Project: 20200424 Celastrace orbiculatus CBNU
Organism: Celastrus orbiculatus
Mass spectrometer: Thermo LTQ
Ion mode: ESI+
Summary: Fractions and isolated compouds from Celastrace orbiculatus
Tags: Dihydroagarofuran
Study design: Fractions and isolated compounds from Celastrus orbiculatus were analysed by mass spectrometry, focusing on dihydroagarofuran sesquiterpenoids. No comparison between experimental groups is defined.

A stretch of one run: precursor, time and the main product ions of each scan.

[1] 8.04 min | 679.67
faint, ≤ 10 %: m/z 209.10	226.16	326.28	336.27	436.40	452.44	453.45	562.56	569.59	643.63
moderate, 10–30 %: m/z 435.46
intense, > 30 %: m/z 661.61	662.67

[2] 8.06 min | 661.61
faint, ≤ 10 %: m/z 209.23	210.03	309.38	437.43	535.61	544.56	563.62
moderate, 10–30 %: m/z 337.31	435.43	453.46	562.04	644.67
intense, > 30 %: m/z 326.33	336.23	436.45	452.55	562.68	643.63

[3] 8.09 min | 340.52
faint, ≤ 10 %: m/z 209.14	211.18	228.11	267.89	277.83	322.60	326.34	332.32
moderate, 10–30 %: m/z 227.15
intense, > 30 %: m/z 210.07	276.88	331.48

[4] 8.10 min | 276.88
faint, ≤ 10 %: m/z 99.86	163.74	211.20	213.24	267.84
intense, > 30 %: m/z 210.10	227.23

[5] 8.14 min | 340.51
faint, ≤ 10 %: m/z 211.16	267.74	277.78	332.43
moderate, 10–30 %: m/z 209.18	227.11	228.15
intense, > 30 %: m/z 210.20	276.87	331.48

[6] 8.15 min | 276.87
faint, ≤ 10 %: m/z 99.99	147.14	182.16	211.21	213.13	228.20	267.85
intense, > 30 %: m/z 210.13	227.25

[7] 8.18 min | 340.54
faint, ≤ 10 %: m/z 209.07	211.06	267.87	277.88	332.43
moderate, 10–30 %: m/z 227.13	228.10
intense, > 30 %: m/z 210.10	276.88	331.47

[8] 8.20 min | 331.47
faint, ≤ 10 %: m/z 211.16	227.15	228.13	258.88	268.82	317.51	323.30	325.38	327.35
moderate, 10–30 %: m/z 209.27	210.18	226.23	281.68	282.32	326.30
intense, > 30 %: m/z 267.92	322.43

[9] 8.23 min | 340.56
faint, ≤ 10 %: m/z 209.10	211.18	228.11	267.91	277.86	322.38	326.34
moderate, 10–30 %: m/z 227.15
intense, > 30 %: m/z 210.10	276.89	331.28	332.02

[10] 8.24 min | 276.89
faint, ≤ 10 %: m/z 100.06	211.16	213.25	228.30
moderate, 10–30 %: m/z 267.98
intense, > 30 %: m/z 210.12	227.21

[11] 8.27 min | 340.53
faint, ≤ 10 %: m/z 209.11	211.12	268.02	277.85	285.63	322.45	332.45
moderate, 10–30 %: m/z 227.14	228.13
intense, > 30 %: m/z 210.06	276.83	331.49

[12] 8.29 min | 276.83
faint, ≤ 10 %: m/z 99.88	182.09	211.19	213.35	267.76
intense, > 30 %: m/z 210.08	227.26

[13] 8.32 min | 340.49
faint, ≤ 10 %: m/z 209.10	211.19	228.17	267.89	277.92	322.43	332.47
moderate, 10–30 %: m/z 227.16
intense, > 30 %: m/z 210.08	276.84	331.46

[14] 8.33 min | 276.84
faint, ≤ 10 %: m/z 99.96	127.94	146.99	211.17	218.44	267.71
intense, > 30 %: m/z 210.15	227.27

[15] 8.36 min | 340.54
faint, ≤ 10 %: m/z 209.12	211.12	228.24	326.37	332.34
moderate, 10–30 %: m/z 227.16
intense, > 30 %: m/z 210.16	276.91	331.47

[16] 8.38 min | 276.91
faint, ≤ 10 %: m/z 99.92	175.14	182.09	209.37	211.19	213.28	218.58	267.87
intense, > 30 %: m/z 210.14	227.15

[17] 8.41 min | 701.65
faint, ≤ 10 %: m/z 457.51	493.44	591.59	592.65	657.60	658.65
moderate, 10–30 %: m/z 683.64	684.64
intense, > 30 %: m/z 701.61

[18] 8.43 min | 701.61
faint, ≤ 10 %: m/z 457.45	493.56	591.66	657.69	658.72	684.62
moderate, 10–30 %: m/z 683.62
intense, > 30 %: m/z 701.65

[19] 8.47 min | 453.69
faint, ≤ 10 %: m/z 210.07	227.21	228.24	276.87	337.34	381.15	435.32	436.26
moderate, 10–30 %: m/z 340.39	390.13	445.46
intense, > 30 %: m/z 444.64

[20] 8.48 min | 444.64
faint, ≤ 10 %: m/z 227.20	228.20	335.61	338.41	339.79	382.01	385.92
moderate, 10–30 %: m/z 209.09	210.16	226.15	336.26	337.34	395.42
intense, > 30 %: m/z 331.53	381.15	394.77	435.48	436.20

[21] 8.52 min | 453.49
faint, ≤ 10 %: m/z 210.08	227.19	276.81	331.51	337.30	340.28	380.98	435.58	445.47
moderate, 10–30 %: m/z 390.09
intense, > 30 %: m/z 444.66

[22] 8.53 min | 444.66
faint, ≤ 10 %: m/z 209.05	211.17	226.26	227.19	267.97	309.36	326.40	340.10	385.86	395.49	436.45
moderate, 10–30 %: m/z 210.10	331.45	336.31	337.35	381.07	394.83
intense, > 30 %: m/z 435.64

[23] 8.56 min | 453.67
faint, ≤ 10 %: m/z 210.05	227.21	337.24	340.44	380.98	435.54	445.59
moderate, 10–30 %: m/z 390.10
intense, > 30 %: m/z 444.67

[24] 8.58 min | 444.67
faint, ≤ 10 %: m/z 209.08	227.34	228.07	322.35	326.40	332.51	337.31	339.96	382.00	422.67
moderate, 10–30 %: m/z 210.06	226.24	331.46	336.34	381.10	436.56
intense, > 30 %: m/z 395.07	435.63

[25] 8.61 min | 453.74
faint, ≤ 10 %: m/z 210.18	227.12	276.94	337.25	340.29	341.06	381.09	435.64	445.48
moderate, 10–30 %: m/z 390.10
intense, > 30 %: m/z 444.63

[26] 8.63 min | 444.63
faint, ≤ 10 %: m/z 182.17	227.16	228.14	326.44	332.45	335.51	337.37	339.95
moderate, 10–30 %: m/z 209.15	210.17	226.22	336.30	381.15	395.48
intense, > 30 %: m/z 331.48	394.75	435.44	436.15

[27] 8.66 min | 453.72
faint, ≤ 10 %: m/z 210.09	227.15	276.93	331.39	337.25	380.84	390.64	435.50	445.47
moderate, 10–30 %: m/z 340.37	389.94
intense, > 30 %: m/z 444.63

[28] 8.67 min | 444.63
faint, ≤ 10 %: m/z 209.19	227.19	267.96	326.41	332.50	338.30	339.69	340.60	395.45
moderate, 10–30 %: m/z 210.08	226.17	336.25	337.30	381.13	436.58
intense, > 30 %: m/z 331.47	394.84	435.61

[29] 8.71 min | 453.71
faint, ≤ 10 %: m/z 210.15	227.09	276.89	331.40	337.27	340.21	340.82	380.90	435.53	445.47
moderate, 10–30 %: m/z 390.07
intense, > 30 %: m/z 444.63

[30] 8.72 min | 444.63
faint, ≤ 10 %: m/z 209.12	226.24	227.19	267.95	326.37	332.40	337.38	338.32	339.96	385.83	436.54
moderate, 10–30 %: m/z 210.10	331.45	336.25	381.08	394.80	395.48
intense, > 30 %: m/z 435.60

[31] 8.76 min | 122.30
faint, ≤ 10 %: m/z 78.91	100.90
moderate, 10–30 %: m/z 80.77	104.84	110.10	110.81
intense, > 30 %: m/z 101.90

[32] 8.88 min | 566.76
faint, ≤ 10 %: m/z 210.10	337.27	389.99	444.66	454.21	494.20	503.20	548.80
moderate, 10–30 %: m/z 453.37	558.70
intense, > 30 %: m/z 557.78

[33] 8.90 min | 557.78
faint, ≤ 10 %: m/z 209.16	210.19	331.44	337.30	381.15	389.72	436.43	508.55	549.66	552.67
moderate, 10–30 %: m/z 336.36	435.48	452.84	453.66	494.33	507.90
intense, > 30 %: m/z 444.62	548.77

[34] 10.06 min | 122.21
moderate, 10–30 %: m/z 78.87	100.87	109.92	110.73
intense, > 30 %: m/z 80.76	101.81	104.81

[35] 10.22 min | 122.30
faint, ≤ 10 %: m/z 78.87
moderate, 10–30 %: m/z 80.76	104.80	110.51
intense, > 30 %: m/z 101.86

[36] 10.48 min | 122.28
faint, ≤ 10 %: m/z 78.89	100.92	109.78
moderate, 10–30 %: m/z 80.77	104.87	110.70
intense, > 30 %: m/z 101.87

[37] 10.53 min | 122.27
faint, ≤ 10 %: m/z 109.94	122.04
moderate, 10–30 %: m/z 78.85	80.83	104.86	110.72
intense, > 30 %: m/z 101.78

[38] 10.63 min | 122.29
faint, ≤ 10 %: m/z 78.91	101.11
moderate, 10–30 %: m/z 80.76	104.87	110.10	110.71
intense, > 30 %: m/z 101.89

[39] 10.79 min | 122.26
faint, ≤ 10 %: m/z 78.89	100.86	110.04
moderate, 10–30 %: m/z 80.77	104.82	110.75
intense, > 30 %: m/z 101.87

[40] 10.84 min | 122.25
faint, ≤ 10 %: m/z 109.81
moderate, 10–30 %: m/z 78.87	80.80	104.87	110.57
intense, > 30 %: m/z 101.87

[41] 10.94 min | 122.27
faint, ≤ 10 %: m/z 100.84	110.05	122.21
moderate, 10–30 %: m/z 78.82	80.91	104.81	110.80
intense, > 30 %: m/z 101.89

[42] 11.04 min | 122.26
faint, ≤ 10 %: m/z 78.88	101.17	109.94
moderate, 10–30 %: m/z 80.75	104.82	110.73
intense, > 30 %: m/z 101.89

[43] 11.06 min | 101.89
faint, ≤ 10 %: m/z 101.87
moderate, 10–30 %: m/z 99.16
intense, > 30 %: m/z 81.36	90.32

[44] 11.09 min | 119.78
faint, ≤ 10 %: m/z 101.96	107.57	108.38
moderate, 10–30 %: m/z 90.87	98.80
intense, > 30 %: m/z 78.85

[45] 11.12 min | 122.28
faint, ≤ 10 %: m/z 78.83	80.76	100.98	109.88
moderate, 10–30 %: m/z 104.92	110.69
intense, > 30 %: m/z 101.91

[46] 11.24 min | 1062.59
faint, ≤ 10 %: m/z 461.38	639.50	712.69	941.70	958.95	994.73
moderate, 10–30 %: m/z 657.48	959.82	976.73	995.63	1043.81
intense, > 30 %: m/z 977.69	1044.70

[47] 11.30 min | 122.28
moderate, 10–30 %: m/z 78.91	80.86	104.83	110.50
intense, > 30 %: m/z 101.79

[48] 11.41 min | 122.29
faint, ≤ 10 %: m/z 78.87	80.76	109.97
moderate, 10–30 %: m/z 104.83	110.72
intense, > 30 %: m/z 101.91

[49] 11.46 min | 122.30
faint, ≤ 10 %: m/z 78.80	80.86	101.02
moderate, 10–30 %: m/z 104.92	110.08	110.75
intense, > 30 %: m/z 101.91

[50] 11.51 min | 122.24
faint, ≤ 10 %: m/z 95.00	100.91	109.83
moderate, 10–30 %: m/z 78.81	80.83	104.89	110.69
intense, > 30 %: m/z 101.93

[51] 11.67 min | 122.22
faint, ≤ 10 %: m/z 93.97	100.84	122.04
moderate, 10–30 %: m/z 78.90	80.78	110.41
intense, > 30 %: m/z 101.87	104.81

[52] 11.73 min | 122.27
faint, ≤ 10 %: m/z 78.80	80.80	100.91	110.19
moderate, 10–30 %: m/z 104.86	110.83
intense, > 30 %: m/z 101.93

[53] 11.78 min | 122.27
faint, ≤ 10 %: m/z 80.88
moderate, 10–30 %: m/z 78.83	104.80	110.14	110.81
intense, > 30 %: m/z 101.91

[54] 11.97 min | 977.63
faint, ≤ 10 %: m/z 313.49	349.27	387.19	479.44	497.53	515.41	559.69	577.69	585.37	620.98	923.79
moderate, 10–30 %: m/z 595.57	603.63	657.56
intense, > 30 %: m/z 621.59	639.52	941.82	959.70

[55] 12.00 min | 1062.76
faint, ≤ 10 %: m/z 461.43	639.58	712.64
moderate, 10–30 %: m/z 657.49	959.69	995.61
intense, > 30 %: m/z 977.66	1044.65

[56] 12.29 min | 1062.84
faint, ≤ 10 %: m/z 461.49	639.41	941.77
moderate, 10–30 %: m/z 657.52	959.74	995.71
intense, > 30 %: m/z 977.69	1044.68

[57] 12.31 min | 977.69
faint, ≤ 10 %: m/z 369.23	387.29	469.47	479.56	497.36	559.60	577.49	585.50	623.61	707.62
moderate, 10–30 %: m/z 595.60	603.58	657.65	923.74
intense, > 30 %: m/z 621.57	639.53	941.76	959.71

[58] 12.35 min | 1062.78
faint, ≤ 10 %: m/z 461.45	639.53	941.65
moderate, 10–30 %: m/z 657.50	959.67	995.62
intense, > 30 %: m/z 977.67	1044.63

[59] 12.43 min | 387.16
faint, ≤ 10 %: m/z 136.99	203.10	223.02
moderate, 10–30 %: m/z 118.87	126.95	144.85	233.10	245.02	265.14	369.27
intense, > 30 %: m/z 263.14	281.10

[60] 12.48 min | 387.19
faint, ≤ 10 %: m/z 136.96	144.94	157.11	203.06	214.87
moderate, 10–30 %: m/z 118.94	126.87	233.03	245.09	265.12
intense, > 30 %: m/z 263.06	281.11	369.23
